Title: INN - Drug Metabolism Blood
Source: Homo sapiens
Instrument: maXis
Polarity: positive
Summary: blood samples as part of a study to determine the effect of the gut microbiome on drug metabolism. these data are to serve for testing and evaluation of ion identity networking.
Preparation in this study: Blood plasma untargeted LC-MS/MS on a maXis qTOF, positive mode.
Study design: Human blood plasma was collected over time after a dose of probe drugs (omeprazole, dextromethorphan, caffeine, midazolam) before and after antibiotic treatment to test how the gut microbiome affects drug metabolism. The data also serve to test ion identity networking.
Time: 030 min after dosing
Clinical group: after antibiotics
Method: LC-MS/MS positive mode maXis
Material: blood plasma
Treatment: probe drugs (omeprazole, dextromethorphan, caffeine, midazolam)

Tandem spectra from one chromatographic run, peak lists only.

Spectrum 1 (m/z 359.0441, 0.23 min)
strong (>30%): 359.044
medium (5-30%): 269.049 204.027 199.993 301.041
weak (<5%): 287.057 255.031 232.903 132.008 96.923 189.060 226.008 315.044 178.009 90.975 114.892 245.913 104.989

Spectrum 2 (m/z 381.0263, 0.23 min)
strong (>30%): 203.055 381.027 80.946
medium (5-30%): 191.039 323.027 337.034 256.826 196.867 82.944 164.930 198.864 204.058 207.010 271.946 214.895 324.015 202.865 206.896

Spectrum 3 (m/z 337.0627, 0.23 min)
strong (>30%): 337.063
medium (5-30%): 279.061 204.025 203.054
weak (<5%): 221.093 235.068 138.053 162.052 82.943 265.061 233.052 189.063 172.978 80.945 146.018 158.965 178.057 280.060

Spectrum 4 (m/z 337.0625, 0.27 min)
strong (>30%): 337.063
medium (5-30%): 279.057 204.026
weak (<5%): 203.077 132.002 247.062 233.051 235.066 175.046 138.053 146.018 261.044 221.089 221.052 293.073 178.007 204.081 278.048

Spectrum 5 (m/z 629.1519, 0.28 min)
strong (>30%): 337.063
medium (5-30%): 315.080 338.066 629.154
weak (<5%): 339.060 204.029 316.080 247.064 279.056

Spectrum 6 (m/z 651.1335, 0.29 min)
strong (>30%): 315.081 359.044
medium (5-30%): 651.132 316.084 360.048
weak (<5%): 257.076 269.048 353.031 337.058 403.004 317.085 203.052 381.024 361.047 199.990 255.034 355.045 271.088

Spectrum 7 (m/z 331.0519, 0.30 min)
strong (>30%): 331.053
medium (5-30%): 305.067 287.054 243.069 225.052 261.079 195.054 288.058 269.050 150.977
weak (<5%): 203.048 241.048 207.047 217.087 270.052 94.064 97.072 307.072

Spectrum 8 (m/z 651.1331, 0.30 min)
strong (>30%): 315.082 359.044 651.132
medium (5-30%): 316.085 360.043
weak (<5%): 269.050 337.064 402.999 355.042 649.104 361.034 381.036 255.030 301.041 353.037 357.031 208.022 375.028

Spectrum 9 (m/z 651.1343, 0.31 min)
strong (>30%): 315.081 359.046
medium (5-30%): 651.131 316.085 360.049
weak (<5%): 269.047 648.118 375.006 317.085 381.020 337.055 353.019 649.099 361.005 353.044 438.985 360.014 393.971

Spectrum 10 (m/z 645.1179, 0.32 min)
strong (>30%): 353.032
medium (5-30%): 645.116 354.034 315.079 355.042 371.035
weak (<5%): 337.062 359.044 372.048 316.089 247.034 199.988 482.007 356.047 375.013 394.058 580.010 327.041

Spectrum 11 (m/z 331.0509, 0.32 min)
strong (>30%): 331.053
medium (5-30%): 305.070 287.056 243.070 225.056 207.045 150.056 181.065 269.043 244.073
weak (<5%): 201.055 130.020 261.081 161.038 217.087 104.052 251.043 315.022

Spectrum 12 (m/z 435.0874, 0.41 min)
strong (>30%): 331.044 349.054 337.060
medium (5-30%): 315.077 269.041 305.070 287.050 132.106 124.004 220.981 332.047 389.057 293.039 259.060 338.063 199.076 207.041 284.938

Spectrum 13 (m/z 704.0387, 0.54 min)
strong (>30%): 644.013
medium (5-30%): 645.021 203.056 602.025 468.918 270.967 503.075 582.009 628.859 376.010 389.969 535.047 315.081 191.037 644.938 196.040 219.026 672.472

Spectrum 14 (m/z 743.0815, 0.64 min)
strong (>30%): 644.011 645.007
medium (5-30%): 122.058 529.946 507.071 372.066 638.912 513.997 643.793 633.051 676.017 577.513 334.787 608.786 123.017 237.995 226.022 388.046

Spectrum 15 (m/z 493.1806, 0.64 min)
strong (>30%): 166.089
medium (5-30%): 120.080 372.066 331.044 210.053 433.938 152.061 168.060 307.259 301.046 331.024 359.036 135.001 167.091 299.950 383.969 472.900 424.977

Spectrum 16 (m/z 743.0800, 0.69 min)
strong (>30%): 644.013
medium (5-30%): 645.039 210.052 706.985 682.074 591.965 682.816 254.828 517.014 725.083
weak (<5%): 522.942

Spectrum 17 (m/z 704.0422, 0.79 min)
strong (>30%): 644.012
medium (5-30%): 645.026 643.946 641.672
weak (<5%): 80.947 602.022 235.085 683.775 428.028 393.888 324.959 538.802 582.996 604.009 644.214 685.967 701.366 267.916

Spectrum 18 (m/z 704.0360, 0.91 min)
strong (>30%): 644.012
medium (5-30%): 645.013 643.908
weak (<5%): 603.025 520.820 452.842 274.933 685.982 615.312 582.010 284.996 522.082 604.163 600.829 640.995 475.925 616.540 460.876

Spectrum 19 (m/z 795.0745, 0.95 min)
strong (>30%): 644.009
medium (5-30%): 174.054 645.018
weak (<5%): 647.103 748.001 706.471 729.933 658.935 175.057 431.995 173.037 416.918 732.961 739.976 463.530 643.674 581.036 356.900

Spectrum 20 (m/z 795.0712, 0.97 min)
strong (>30%): 644.014
medium (5-30%): 645.014 174.054
weak (<5%): 643.931 468.849 588.933 178.994 205.084 713.928 748.430 646.065 638.813 656.970 672.752 573.878 424.910 549.940 688.700

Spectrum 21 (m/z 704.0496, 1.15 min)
strong (>30%): 644.011
medium (5-30%): 645.012
weak (<5%): 565.970 378.966 237.012 412.967 602.026 346.963 624.792 644.907 223.941 643.906 564.902 556.865 642.240 644.847 645.662 546.966

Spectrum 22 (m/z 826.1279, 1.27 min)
strong (>30%): 622.028 188.071
medium (5-30%): 205.101 644.023 312.891 175.035 196.073 249.065 752.354 726.660 207.107 732.689 676.894 623.056 170.056 203.055 752.891 721.969

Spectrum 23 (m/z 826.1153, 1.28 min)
strong (>30%): 622.027
medium (5-30%): 205.100 188.069 623.031 644.027 602.021
weak (<5%): 622.091 206.091 189.075 389.969 287.944 644.808 645.033 647.790 521.930 636.877 684.997 211.126

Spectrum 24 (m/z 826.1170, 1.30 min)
strong (>30%): 622.031
medium (5-30%): 205.098 188.070 623.036
weak (<5%): 189.075 206.107 558.034 577.470 793.039 444.998 540.006 644.002 530.020 622.124 207.098 249.060 283.870 621.333

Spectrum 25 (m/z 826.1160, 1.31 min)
strong (>30%): 622.030 623.032
medium (5-30%): 205.098 188.072 644.015 206.106
weak (<5%): 621.917 624.034 622.826 621.813 249.073 161.060 312.890 636.192 710.019 250.065 567.919 706.764

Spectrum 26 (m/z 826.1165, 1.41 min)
strong (>30%): 622.031 205.098
medium (5-30%): 188.072 623.033 206.101
weak (<5%): 540.004 225.929 203.055 437.082 747.041 374.026 455.975 721.802 351.961 401.111 479.268 553.303 712.969

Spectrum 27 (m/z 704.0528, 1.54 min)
strong (>30%): 644.010
medium (5-30%): 645.014 646.013
weak (<5%): 505.019 602.013 581.992 644.502 665.876 574.875 685.845 593.358 687.486 596.310 670.408 644.077 570.853 288.926 647.665

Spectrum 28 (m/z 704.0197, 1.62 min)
strong (>30%): 644.011
medium (5-30%): 645.020 646.024
weak (<5%): 602.023 606.897 579.796 554.889 337.103 452.982 80.946 545.339 204.076 527.081 644.083 383.004 647.573 685.983 532.883

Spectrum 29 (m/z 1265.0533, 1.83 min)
strong (>30%): 644.011
medium (5-30%): 645.020 761.673 912.234 1086.740 1125.080 1172.734 1193.803 842.205 644.871 1104.146 1064.589
weak (<5%): 1204.898 116.067 1050.810

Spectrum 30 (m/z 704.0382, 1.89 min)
strong (>30%): 644.012
medium (5-30%): 645.011 602.020
weak (<5%): 646.026 686.977 522.999 698.020 582.800 649.614 84.081 612.849 685.990 662.942 442.178 572.828 460.868 245.079 640.521

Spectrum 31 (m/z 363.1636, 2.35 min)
strong (>30%): 363.158
medium (5-30%): 329.101 270.116 338.986 245.991 192.973
weak (<5%): 235.079

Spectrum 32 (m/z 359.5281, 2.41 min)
strong (>30%): 120.081
medium (5-30%): 254.157 322.185 210.125 121.086 305.155 170.112 272.157 195.114 157.104 116.070 329.669 133.107 217.135 171.075 175.114 216.127 354.188

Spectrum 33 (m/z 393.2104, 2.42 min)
strong (>30%): 393.212
medium (5-30%): 324.992 349.004 306.979 130.824 344.130
weak (<5%): 225.008 366.202 288.947 274.946 310.001 332.872 236.935 306.824

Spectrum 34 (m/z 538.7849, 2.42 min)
strong (>30%): 538.787
medium (5-30%): 309.049 536.592 531.264 157.107 290.152 298.060 345.060 514.004 365.000 530.299 356.980 530.246 80.934 452.233 158.092 193.115 523.135

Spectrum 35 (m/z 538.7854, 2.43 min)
strong (>30%): 538.785
medium (5-30%): 403.206 497.243 536.282 523.812 420.235 518.208 129.103 173.127 344.824 286.987 358.093 383.308 166.123 523.780 537.122 141.090 275.006

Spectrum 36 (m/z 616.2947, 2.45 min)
strong (>30%): 616.296 608.334 539.992 610.621 540.010 289.941 608.837 535.808 159.077 187.065 331.950 442.745 142.072 245.937 443.245 186.964 393.969 554.280

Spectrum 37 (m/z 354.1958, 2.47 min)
strong (>30%): 120.080 254.163 175.119 210.124
medium (5-30%): 195.111 322.186 293.014 348.190 344.997 116.070 287.155 185.093 321.671 245.145 273.143 288.982 157.098 256.988

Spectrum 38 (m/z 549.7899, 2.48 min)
strong (>30%): 549.787
medium (5-30%): 296.153 110.072 306.119 159.093 325.148 195.083 472.755 324.140 387.166 272.163
weak (<5%): 200.066 289.109 397.143 471.304 481.758 85.026 351.147

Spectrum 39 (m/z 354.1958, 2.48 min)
strong (>30%): 120.080 254.161 210.125
medium (5-30%): 175.120 195.115 348.189 157.098 348.857 322.188 321.675 162.113 306.161 299.166 209.110 314.994 158.095 217.137 212.144

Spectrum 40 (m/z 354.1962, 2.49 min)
strong (>30%): 120.080 175.121
medium (5-30%): 254.161 322.194 210.125 348.190 264.156 217.136 158.088 157.095 274.155 347.707 167.119 303.154 321.675 115.085 236.113 305.159

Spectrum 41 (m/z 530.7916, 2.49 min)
strong (>30%): 530.787
medium (5-30%): 185.141 175.120 156.062 511.941 351.217 255.148 282.986 235.982 396.015 522.771 164.003 273.158 348.125 392.191 524.247 157.131 462.773

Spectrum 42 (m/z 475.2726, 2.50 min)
strong (>30%): 414.234 413.899 357.726
medium (5-30%): 157.133 358.225 185.131 183.149 86.096 414.903 415.236 186.133 358.729
weak (<5%): 211.151 175.119 459.269 201.087 184.153 129.138

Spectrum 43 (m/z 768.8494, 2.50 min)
strong (>30%): 768.850
medium (5-30%): 645.333 445.249 758.415 274.105 574.287 646.331 759.424 460.168 760.357 187.072 446.255
weak (<5%): 288.084 632.218 760.859 313.118 676.818 331.122

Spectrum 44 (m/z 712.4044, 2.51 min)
strong (>30%): 712.405
medium (5-30%): 90.977 607.991 620.850 175.115 706.185 611.818 274.099 201.124 656.367 667.368 434.242 144.065 200.106 484.247 554.323 173.127 626.898

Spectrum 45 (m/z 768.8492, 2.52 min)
strong (>30%): 768.849
medium (5-30%): 645.332 445.251 758.415 574.296 187.073 460.168 646.333 676.328 759.846 675.821 244.092
weak (<5%): 442.156 759.427 359.123 575.299 633.217 760.350

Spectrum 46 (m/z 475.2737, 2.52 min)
strong (>30%): 413.901 86.095 414.235 357.725 358.221 183.152 157.132
medium (5-30%): 414.902 316.109 438.246 460.286 459.269 185.129 415.739 451.188 212.146 311.092 415.232

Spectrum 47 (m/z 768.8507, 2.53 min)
strong (>30%): 768.848
medium (5-30%): 645.323 445.255 675.823 759.421 274.107 574.293 758.418 614.195 760.847 765.874 187.075
weak (<5%): 676.323 761.267 766.390 575.308 175.119 414.161

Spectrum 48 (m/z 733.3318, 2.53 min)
strong (>30%): 733.330 182.086 645.330
medium (5-30%): 187.073 574.291 185.057 359.119 296.122 389.139 193.101 242.075 446.257 724.827 633.705 440.178 680.263 136.074 662.544

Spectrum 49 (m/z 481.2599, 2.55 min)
strong (>30%): 231.016 175.123 267.150 171.117 247.087 132.105 408.849 409.231 330.881 130.066 366.907 381.188 299.098 282.948 252.097 410.833 418.748

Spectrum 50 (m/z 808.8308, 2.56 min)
strong (>30%): 808.832
medium (5-30%): 758.417 645.340 313.113 646.317 256.092 759.852 388.232 424.159 769.642 799.889 576.282 755.530 713.190 760.335 127.053 354.085 274.179

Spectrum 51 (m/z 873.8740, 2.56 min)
strong (>30%): 873.874
medium (5-30%): 674.339 675.353 852.333 167.038 439.743 312.729 864.768 169.061 659.307 748.654 863.784 617.295 865.849 866.378 515.170 602.308 821.420

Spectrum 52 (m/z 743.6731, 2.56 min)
strong (>30%): 743.675
medium (5-30%): 737.669 680.843 738.336 240.137 680.340 723.253 504.774 566.218 731.994 738.013 699.962 214.124 738.674 737.334 497.208 520.230 685.773

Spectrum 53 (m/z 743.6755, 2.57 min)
strong (>30%): 743.675
medium (5-30%): 680.338 680.850 737.666 578.817 497.203 268.129 611.253 737.336 214.118 736.858 504.770 740.308 612.244 643.274 169.060 737.997 738.681

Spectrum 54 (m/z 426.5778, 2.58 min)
strong (>30%): 120.081 257.140 414.196 372.237
medium (5-30%): 226.158 393.878 130.052 312.201 295.144 394.227 341.711 255.125 333.066 121.085 228.113 296.155 385.016 231.164

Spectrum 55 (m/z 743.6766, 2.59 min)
strong (>30%): 743.678
medium (5-30%): 680.347 740.713 740.384 230.080 740.239 504.768 382.176 740.548 110.071 680.857 654.973 499.751 408.150 681.346 737.675 182.090 731.656

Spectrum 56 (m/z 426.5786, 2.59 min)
strong (>30%): 120.080 226.154 110.071 267.154 285.131 301.119 378.210 389.991 420.904 351.232 93.042 227.113
medium (5-30%): 190.996 219.031 377.169 258.141 295.142 339.104

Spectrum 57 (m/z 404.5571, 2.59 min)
strong (>30%): 288.203 86.095 251.151 401.287 175.119 166.060 234.124 271.178 130.064 173.129 110.071
medium (5-30%): 252.159 280.184 131.083 201.129 170.062 304.155 296.155

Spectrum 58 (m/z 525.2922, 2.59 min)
strong (>30%): 525.289
medium (5-30%): 438.873 347.117 149.018 472.223 376.685 390.846 397.051 416.199 110.075 175.117
weak (<5%): 286.131 306.060 518.046 211.133 258.111 390.977 371.234

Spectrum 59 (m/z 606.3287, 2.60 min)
strong (>30%): 606.331
medium (5-30%): 251.151 223.160 549.794 550.293 234.120 324.148 178.133 166.064 167.058 437.229 526.597 110.066 401.210
weak (<5%): 604.622 191.138 550.789 554.785

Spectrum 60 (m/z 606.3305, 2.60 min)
strong (>30%): 606.329
medium (5-30%): 175.121 251.154 550.284 550.783 166.064 234.128 549.787 223.157 386.144 224.160 295.046 571.285 536.957 173.126 346.699 559.349 131.082

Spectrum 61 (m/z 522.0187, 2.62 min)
strong (>30%): 173.129
medium (5-30%): 86.096 201.088 173.093 174.122 155.081 201.123 337.198 176.083 365.195 176.122 493.587 285.145 396.052 298.147 112.087 185.061 271.136

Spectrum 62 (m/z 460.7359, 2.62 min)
strong (>30%): 263.141
medium (5-30%): 264.141 350.176 166.092 237.136 351.175 157.110 167.084 263.098 291.158 360.181 378.221 330.177 369.195 453.245 432.214
weak (<5%): 378.193 120.075

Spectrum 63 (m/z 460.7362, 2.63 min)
strong (>30%): 263.141
medium (5-30%): 264.148 460.740 350.172 378.195 452.227 387.165 329.664 369.193 186.099 120.078
weak (<5%): 451.727 167.084 254.163 186.040 351.184 424.231 198.140

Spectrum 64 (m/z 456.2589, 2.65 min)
strong (>30%): 408.240 145.063
medium (5-30%): 169.098 282.188 329.715 426.236 210.130 408.912 239.088 396.220 165.015 221.140 157.137 104.060 299.157 308.170 209.154 158.143

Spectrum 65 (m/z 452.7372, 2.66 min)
strong (>30%): 263.141
medium (5-30%): 408.241 452.736 350.171 120.078 370.205 264.140 361.691 321.674 226.125 444.242 245.132 280.172 169.093 128.907 145.058 363.225 139.088

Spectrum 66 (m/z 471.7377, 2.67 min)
strong (>30%): 86.096 132.103 324.147
medium (5-30%): 296.152 299.104 435.183 325.153 288.124 245.180 383.690 392.206 306.119 460.214 155.089 397.172 138.134 141.068 423.159

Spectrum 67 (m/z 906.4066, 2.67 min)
strong (>30%): 906.413 375.169 904.469
medium (5-30%): 376.169 226.123 514.229 532.235 757.350 812.824 768.099 419.163 457.242 898.087 506.205 644.007 903.248 358.154 377.165

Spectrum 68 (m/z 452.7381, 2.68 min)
strong (>30%): 263.141 452.738
medium (5-30%): 370.199 264.145 350.170 361.696 408.233 443.735 351.173 321.673 265.146 435.335 370.709 185.100 226.131 312.661
weak (<5%): 117.065 120.081

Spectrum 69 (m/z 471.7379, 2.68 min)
strong (>30%): 86.095 132.103
medium (5-30%): 406.192 296.152 324.157 247.199 349.655 215.105 453.195 425.184 359.070 427.201 297.155 373.930 138.069 384.829 223.004 325.111

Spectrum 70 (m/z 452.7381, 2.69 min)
strong (>30%): 263.141
medium (5-30%): 361.186 120.081 370.703 452.735 264.145 408.240 429.729 380.240 166.090 212.141 179.120 350.177 363.210 422.224 299.164 195.116 347.198

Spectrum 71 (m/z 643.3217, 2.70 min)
strong (>30%): 405.688 640.408 576.620 503.030 272.159 637.315 223.139 409.784 577.264 619.343 287.058 477.790 562.271 492.596 341.005 357.991 583.288 404.704

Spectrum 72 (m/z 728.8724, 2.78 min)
strong (>30%): 728.871
medium (5-30%): 255.109 546.292 720.362 497.254 724.859 153.071 700.305 332.197 598.254 442.170 454.215 385.150 576.057 613.655 232.090 511.232 724.622

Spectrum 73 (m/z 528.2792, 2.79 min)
strong (>30%): 86.094 132.101
medium (5-30%): 251.153 453.727 173.131 437.223 245.186 166.063 406.687 463.228 397.181 246.197 453.183 362.683 223.159 519.814 405.708 432.184

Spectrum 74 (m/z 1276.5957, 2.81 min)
strong (>30%): 1276.600
medium (5-30%): 1100.084 1178.959 1000.566 1170.527 337.094 1048.449 1134.359 1143.839 215.130 243.129 1253.121 1269.619 1270.587 1046.302 1184.758 187.148 1049.497
